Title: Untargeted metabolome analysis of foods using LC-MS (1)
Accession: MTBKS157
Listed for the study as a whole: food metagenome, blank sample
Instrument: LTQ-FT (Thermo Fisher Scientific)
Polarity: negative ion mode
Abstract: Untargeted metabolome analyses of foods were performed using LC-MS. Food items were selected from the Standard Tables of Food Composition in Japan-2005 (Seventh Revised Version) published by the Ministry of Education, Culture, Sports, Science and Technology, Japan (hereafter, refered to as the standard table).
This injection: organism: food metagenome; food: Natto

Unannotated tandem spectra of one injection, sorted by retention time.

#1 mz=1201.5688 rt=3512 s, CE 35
863.4529 Th / 67
871.5127 Th / 76
907.4651 Th / 99
925.6073 Th / 87
967.4617 Th / 479
968.6244 Th / 189
995.4741 Th / 112
996.5095 Th / 88
1009.4415 Th / 146
1010.4371 Th / 76
1013.5712 Th / 119
1014.6648 Th / 116
1021.1605 Th / 151
1051.5410 Th / 178
1052.5436 Th / 83
1083.3154 Th / 106
1141.5225 Th / 305
1142.5852 Th / 239
1159.5049 Th / 999
1160.5635 Th / 495
1179.7501 Th / 85
1183.9641 Th / 81

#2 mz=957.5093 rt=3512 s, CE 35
425.4905 Th / 84
453.3637 Th / 109
525.4382 Th / 49
540.4293 Th / 63
541.5732 Th / 445
613.4940 Th / 139
630.0582 Th / 55
630.8751 Th / 88
631.5671 Th / 411
643.5068 Th / 53
644.6098 Th / 157
649.5413 Th / 47
749.4254 Th / 375
767.5158 Th / 73
811.6233 Th / 245
894.5663 Th / 240
895.4835 Th / 482
912.4958 Th / 56
913.6351 Th / 66
926.5618 Th / 77
938.5688 Th / 247
939.4841 Th / 999

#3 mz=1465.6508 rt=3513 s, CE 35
451.3429 Th / 189
746.1337 Th / 199
1074.6506 Th / 533
1192.4983 Th / 281
1213.6736 Th / 190
1235.3988 Th / 444
1270.1094 Th / 229
1289.3406 Th / 470
1294.4424 Th / 901
1306.9376 Th / 417
1333.2698 Th / 306
1392.8564 Th / 335
1417.4469 Th / 248
1421.8840 Th / 262
1422.6631 Th / 188
1423.6969 Th / 377
1425.2020 Th / 314
1429.6714 Th / 404
1433.8373 Th / 595
1435.6869 Th / 228
1446.7924 Th / 999
1447.8334 Th / 410

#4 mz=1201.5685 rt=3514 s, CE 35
719.5399 Th / 60
749.5803 Th / 65
763.5114 Th / 55
851.5090 Th / 60
863.4791 Th / 84
871.5347 Th / 86
907.4640 Th / 105
923.3789 Th / 71
925.5493 Th / 157
949.3273 Th / 89
967.5245 Th / 565
995.5419 Th / 185
1009.4442 Th / 111
1013.5885 Th / 176
1021.0520 Th / 147
1031.5679 Th / 48
1051.6090 Th / 152
1055.5498 Th / 71
1083.4165 Th / 66
1117.5215 Th / 48
1141.6049 Th / 388
1159.5564 Th / 999

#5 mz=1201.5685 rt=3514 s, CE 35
719.4432 Th / 78
871.6064 Th / 104
907.4242 Th / 102
923.5044 Th / 92
924.7689 Th / 78
925.5684 Th / 130
967.5006 Th / 626
968.5957 Th / 233
995.5084 Th / 148
996.5803 Th / 79
1009.4338 Th / 110
1010.6558 Th / 76
1013.6592 Th / 162
1021.1989 Th / 231
1051.5725 Th / 215
1052.5720 Th / 113
1083.5671 Th / 112
1141.4592 Th / 405
1142.6030 Th / 245
1159.5247 Th / 999
1160.5818 Th / 670
1184.2886 Th / 67

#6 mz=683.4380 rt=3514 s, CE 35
371.2617 Th / 63
470.4204 Th / 60
485.4234 Th / 55
503.3317 Th / 126
521.2325 Th / 137
536.0860 Th / 73
552.1545 Th / 65
566.2852 Th / 82
583.1758 Th / 64
597.4911 Th / 64
621.5178 Th / 62
622.6805 Th / 95
637.4553 Th / 631
638.4584 Th / 228
639.4922 Th / 999
641.3434 Th / 78
651.6138 Th / 128
653.4703 Th / 145
661.3372 Th / 128
664.5029 Th / 289
665.4680 Th / 311
673.8652 Th / 102

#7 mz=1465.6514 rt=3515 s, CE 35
862.7164 Th / 66
910.6498 Th / 135
937.2094 Th / 78
967.6567 Th / 104
1011.9368 Th / 99
1097.5688 Th / 125
1105.4558 Th / 75
1327.7803 Th / 169
1334.9138 Th / 220
1365.0046 Th / 166
1373.5625 Th / 72
1385.9395 Th / 70
1402.5793 Th / 73
1421.8881 Th / 122
1429.8695 Th / 149
1434.4086 Th / 216
1435.4813 Th / 359
1443.9559 Th / 164
1445.3605 Th / 111
1447.1088 Th / 999
1447.9661 Th / 61
1449.6656 Th / 66

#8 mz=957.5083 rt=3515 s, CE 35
453.4299 Th / 103
468.5306 Th / 68
471.4406 Th / 66
473.5383 Th / 263
540.9179 Th / 94
541.6185 Th / 309
613.3777 Th / 239
630.7136 Th / 73
631.5170 Th / 403
643.3749 Th / 57
644.4822 Th / 135
749.5885 Th / 254
767.5584 Th / 98
793.5916 Th / 77
811.6028 Th / 217
894.5589 Th / 126
895.5399 Th / 518
912.5425 Th / 62
913.4905 Th / 65
921.5674 Th / 64
938.4250 Th / 239
939.4875 Th / 999

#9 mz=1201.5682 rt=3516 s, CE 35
871.4318 Th / 81
907.4625 Th / 58
923.4846 Th / 75
925.5769 Th / 110
967.4647 Th / 504
968.4828 Th / 199
995.4630 Th / 111
996.6278 Th / 72
1009.4641 Th / 155
1010.4968 Th / 56
1012.1569 Th / 68
1013.4673 Th / 149
1014.6213 Th / 85
1021.2645 Th / 144
1031.5300 Th / 57
1051.5366 Th / 166
1052.6057 Th / 88
1083.4685 Th / 93
1141.5085 Th / 322
1142.4965 Th / 215
1159.5148 Th / 999
1160.5920 Th / 459

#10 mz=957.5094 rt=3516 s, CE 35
453.3470 Th / 162
473.4990 Th / 245
540.6418 Th / 54
541.4968 Th / 394
543.5355 Th / 38
567.4741 Th / 43
612.4813 Th / 33
613.3932 Th / 167
631.5100 Th / 458
644.4423 Th / 70
649.5925 Th / 35
748.9242 Th / 53
749.5319 Th / 446
767.6193 Th / 106
793.5090 Th / 38
811.5866 Th / 171
894.5610 Th / 196
895.4838 Th / 470
912.7101 Th / 45
913.5889 Th / 50
938.5983 Th / 258
939.5891 Th / 999

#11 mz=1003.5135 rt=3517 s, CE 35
458.3359 Th / 139
602.4601 Th / 122
648.2050 Th / 121
655.6422 Th / 255
661.4100 Th / 172
778.7373 Th / 133
779.4106 Th / 243
794.6405 Th / 200
795.5903 Th / 243
814.8625 Th / 121
825.2737 Th / 142
842.6770 Th / 146
859.0311 Th / 297
868.5662 Th / 125
873.6643 Th / 146
888.2689 Th / 214
929.4496 Th / 132
960.3906 Th / 190
961.5770 Th / 431
974.3550 Th / 297
983.5503 Th / 220
987.2397 Th / 999

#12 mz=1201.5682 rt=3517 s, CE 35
864.4603 Th / 55
872.5381 Th / 73
908.4419 Th / 93
924.5469 Th / 76
926.4758 Th / 84
967.7559 Th / 186
968.5072 Th / 356
969.4854 Th / 113
996.4259 Th / 119
1010.5355 Th / 73
1014.5437 Th / 147
1021.8387 Th / 96
1022.6155 Th / 62
1052.4558 Th / 144
1053.5391 Th / 75
1057.4675 Th / 55
1142.0090 Th / 83
1142.6830 Th / 287
1143.6072 Th / 140
1160.4717 Th / 999
1161.5620 Th / 322
1180.5564 Th / 50

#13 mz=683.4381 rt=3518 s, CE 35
269.1865 Th / 62
503.4127 Th / 63
521.2050 Th / 278
544.5024 Th / 33
552.3855 Th / 67
566.4337 Th / 49
567.6353 Th / 30
592.9652 Th / 35
594.3872 Th / 81
600.4174 Th / 34
609.3791 Th / 37
637.4691 Th / 999
638.4105 Th / 232
639.5078 Th / 680
649.3991 Th / 58
651.6227 Th / 99
652.4576 Th / 126
653.5633 Th / 99
661.1248 Th / 90
664.3731 Th / 229
665.3083 Th / 200
673.5647 Th / 55

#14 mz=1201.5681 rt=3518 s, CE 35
864.4285 Th / 54
872.4651 Th / 86
908.5411 Th / 88
926.5726 Th / 101
950.4268 Th / 55
967.3839 Th / 138
968.4979 Th / 460
969.4994 Th / 100
996.4924 Th / 138
1010.4366 Th / 125
1013.2717 Th / 72
1014.5632 Th / 166
1015.6914 Th / 59
1021.8889 Th / 123
1052.4907 Th / 160
1056.4468 Th / 65
1142.5869 Th / 314
1143.6289 Th / 110
1159.4882 Th / 98
1160.5454 Th / 999
1161.6018 Th / 372
1184.5820 Th / 72

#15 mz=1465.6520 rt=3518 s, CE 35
848.4760 Th / 116
982.6040 Th / 106
1104.7556 Th / 127
1133.4092 Th / 95
1135.6572 Th / 169
1138.5957 Th / 216
1203.2495 Th / 98
1237.1628 Th / 253
1251.1997 Th / 198
1270.8519 Th / 141
1274.6189 Th / 228
1277.4536 Th / 114
1350.0558 Th / 144
1398.7898 Th / 235
1405.8599 Th / 106
1408.5083 Th / 154
1416.2209 Th / 126
1420.8864 Th / 476
1434.7277 Th / 248
1443.0282 Th / 618
1444.7009 Th / 378
1446.4065 Th / 999

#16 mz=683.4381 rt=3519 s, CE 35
475.3680 Th / 70
503.6102 Th / 85
504.5607 Th / 85
521.4442 Th / 93
522.3919 Th / 108
576.5135 Th / 67
588.3344 Th / 95
621.9008 Th / 60
636.7000 Th / 57
637.3640 Th / 909
638.4746 Th / 524
639.4419 Th / 999
640.5089 Th / 804
641.4720 Th / 92
652.3008 Th / 118
653.1440 Th / 117
654.4636 Th / 109
661.3788 Th / 86
663.0454 Th / 92
665.4996 Th / 232
666.4101 Th / 291
675.0317 Th / 64

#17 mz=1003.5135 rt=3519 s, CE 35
353.0352 Th / 171
551.4911 Th / 214
558.4491 Th / 203
573.2451 Th / 250
594.2467 Th / 171
600.2641 Th / 173
631.0693 Th / 174
650.3831 Th / 202
691.5328 Th / 194
753.4419 Th / 199
761.5532 Th / 243
820.5966 Th / 293
837.6915 Th / 209
890.7838 Th / 178
903.5413 Th / 167
957.1625 Th / 448
961.5387 Th / 999
973.7651 Th / 453
975.6982 Th / 510
987.0397 Th / 977
987.6821 Th / 490
988.4508 Th / 202

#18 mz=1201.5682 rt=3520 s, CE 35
764.5121 Th / 51
871.6337 Th / 66
872.5941 Th / 59
908.5576 Th / 53
924.5692 Th / 51
926.6267 Th / 64
967.6018 Th / 92
968.4714 Th / 391
969.5793 Th / 154
996.5511 Th / 95
1010.5604 Th / 103
1013.5251 Th / 55
1014.6213 Th / 139
1021.9080 Th / 74
1022.6321 Th / 48
1052.5145 Th / 134
1141.8975 Th / 58
1142.6123 Th / 292
1143.5972 Th / 129
1159.4720 Th / 84
1160.5502 Th / 999
1161.6747 Th / 435

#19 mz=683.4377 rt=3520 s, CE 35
300.9290 Th / 62
371.4387 Th / 70
519.5829 Th / 50
522.3672 Th / 101
540.1525 Th / 60
595.6028 Th / 55
602.9822 Th / 67
609.9813 Th / 134
620.4066 Th / 61
623.3588 Th / 56
624.6179 Th / 62
637.4813 Th / 999
638.3823 Th / 418
639.5336 Th / 655
640.3815 Th / 349
647.4734 Th / 114
653.4641 Th / 172
661.9409 Th / 217
662.7470 Th / 67
665.3399 Th / 219
666.5047 Th / 378
674.9355 Th / 103

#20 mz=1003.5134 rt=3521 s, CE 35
535.5481 Th / 85
551.4814 Th / 110
555.2084 Th / 136
573.4165 Th / 270
599.5406 Th / 94
654.4001 Th / 117
666.2894 Th / 85
691.5325 Th / 138
753.5430 Th / 103
780.5553 Th / 107
790.2743 Th / 95
824.8319 Th / 191
925.2346 Th / 110
929.5793 Th / 93
931.6245 Th / 90
943.5017 Th / 131
948.1987 Th / 152
961.6133 Th / 659
974.4462 Th / 186
975.7020 Th / 183
987.1539 Th / 999
987.9358 Th / 261

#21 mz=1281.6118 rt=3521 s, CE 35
525.4666 Th / 37
545.2354 Th / 32
957.4453 Th / 36
1119.7346 Th / 98
1121.5461 Th / 22
1165.7659 Th / 37
1219.3369 Th / 33
1263.4978 Th / 999

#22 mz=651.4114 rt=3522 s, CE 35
325.2593 Th / 42
353.3134 Th / 37
411.4677 Th / 45
425.4368 Th / 59
473.5231 Th / 130
475.4739 Th / 338
481.5560 Th / 116
499.5245 Th / 36
507.4695 Th / 42
517.4257 Th / 81
529.5329 Th / 416
545.3599 Th / 37
571.5137 Th / 141
589.4091 Th / 233
591.3878 Th / 136
606.6187 Th / 118
607.4920 Th / 146
620.6598 Th / 42
632.3396 Th / 57
633.4182 Th / 999
634.3568 Th / 35
642.3327 Th / 53

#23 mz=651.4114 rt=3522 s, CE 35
409.3195 Th / 46
411.3065 Th / 34
425.3569 Th / 58
427.4047 Th / 87
465.4593 Th / 42
475.4222 Th / 237
481.4406 Th / 214
497.4957 Th / 55
511.4143 Th / 86
513.8445 Th / 37
517.4412 Th / 91
529.4076 Th / 290
543.4206 Th / 80
545.5622 Th / 39
547.3887 Th / 69
571.4717 Th / 108
589.5343 Th / 208
591.4465 Th / 138
606.6198 Th / 43
607.4618 Th / 48
632.1768 Th / 78
633.5328 Th / 999

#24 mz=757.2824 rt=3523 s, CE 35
325.2864 Th / 999
396.4020 Th / 184
397.2651 Th / 228
401.6601 Th / 212
430.3282 Th / 435
431.2844 Th / 248
498.4647 Th / 182
529.7853 Th / 532
548.7175 Th / 209
566.1790 Th / 163
567.4136 Th / 410
571.5355 Th / 133
574.9441 Th / 124
583.8250 Th / 141
594.5847 Th / 208
614.7692 Th / 244
697.3738 Th / 128
712.7093 Th / 333
726.5554 Th / 395
727.4321 Th / 250
738.4224 Th / 540
739.5085 Th / 331

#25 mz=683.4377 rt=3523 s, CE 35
459.3762 Th / 85
468.4072 Th / 90
503.4976 Th / 293
522.3362 Th / 143
544.3347 Th / 65
571.1036 Th / 77
588.5143 Th / 71
619.0859 Th / 82
621.8284 Th / 67
637.5121 Th / 999
638.4635 Th / 406
639.4417 Th / 305
640.4313 Th / 467
641.0844 Th / 83
641.8866 Th / 79
651.7650 Th / 103
652.4940 Th / 74
654.4992 Th / 91
665.4764 Th / 108
666.2390 Th / 833
674.5390 Th / 95
675.4189 Th / 77

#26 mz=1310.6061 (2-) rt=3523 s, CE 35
1159.6598 Th / 63
1201.5382 Th / 565
1266.5623 Th / 202
1292.1306 Th / 20
1292.7747 Th / 30
1357.3408 Th / 43
1419.5912 Th / 584
1461.3260 Th / 64
1968.4583 Th / 999
1971.5304 Th / 852

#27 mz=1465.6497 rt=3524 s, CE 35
811.6014 Th / 91
928.1516 Th / 207
961.1774 Th / 132
1034.4487 Th / 115
1094.2225 Th / 128
1154.8424 Th / 85
1166.8646 Th / 97
1176.0300 Th / 159
1248.1422 Th / 288
1306.1512 Th / 146
1401.9099 Th / 159
1415.4592 Th / 289
1421.6622 Th / 118
1423.0194 Th / 91
1424.9227 Th / 117
1435.0487 Th / 88
1435.7784 Th / 94
1444.1902 Th / 146
1445.6394 Th / 124
1447.9854 Th / 999
1448.6774 Th / 587
1449.3600 Th / 125

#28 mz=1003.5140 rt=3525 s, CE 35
352.1996 Th / 160
475.3467 Th / 215
526.3311 Th / 205
606.3125 Th / 140
704.5470 Th / 155
719.6523 Th / 127
749.4135 Th / 299
795.7280 Th / 202
822.0488 Th / 170
838.7235 Th / 122
855.1437 Th / 237
861.6614 Th / 211
955.7593 Th / 345
958.7731 Th / 999
959.5474 Th / 554
960.7373 Th / 238
961.5576 Th / 182
973.5062 Th / 250
981.6389 Th / 322
982.3132 Th / 167
983.8632 Th / 359
985.6757 Th / 380

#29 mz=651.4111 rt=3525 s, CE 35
409.4716 Th / 81
411.4985 Th / 26
425.4450 Th / 45
427.4276 Th / 125
443.4731 Th / 37
469.7134 Th / 34
473.5114 Th / 155
475.4456 Th / 301
481.5507 Th / 149
497.4385 Th / 44
499.5411 Th / 34
517.5355 Th / 28
529.4446 Th / 361
531.4830 Th / 26
547.4843 Th / 46
553.3929 Th / 32
571.6099 Th / 108
589.4407 Th / 70
591.5202 Th / 147
607.5526 Th / 55
621.3896 Th / 45
633.4882 Th / 999

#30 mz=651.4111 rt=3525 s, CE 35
409.3610 Th / 44
425.4567 Th / 65
427.3933 Th / 116
473.5109 Th / 163
474.4105 Th / 42
475.4549 Th / 205
476.5277 Th / 70
481.4440 Th / 147
482.4731 Th / 81
497.4841 Th / 38
517.3708 Th / 70
529.4273 Th / 293
530.4665 Th / 128
531.4658 Th / 37
547.3943 Th / 37
571.5341 Th / 141
572.3782 Th / 41
591.5369 Th / 148
592.5207 Th / 55
608.1979 Th / 88
633.4485 Th / 999
634.5102 Th / 413
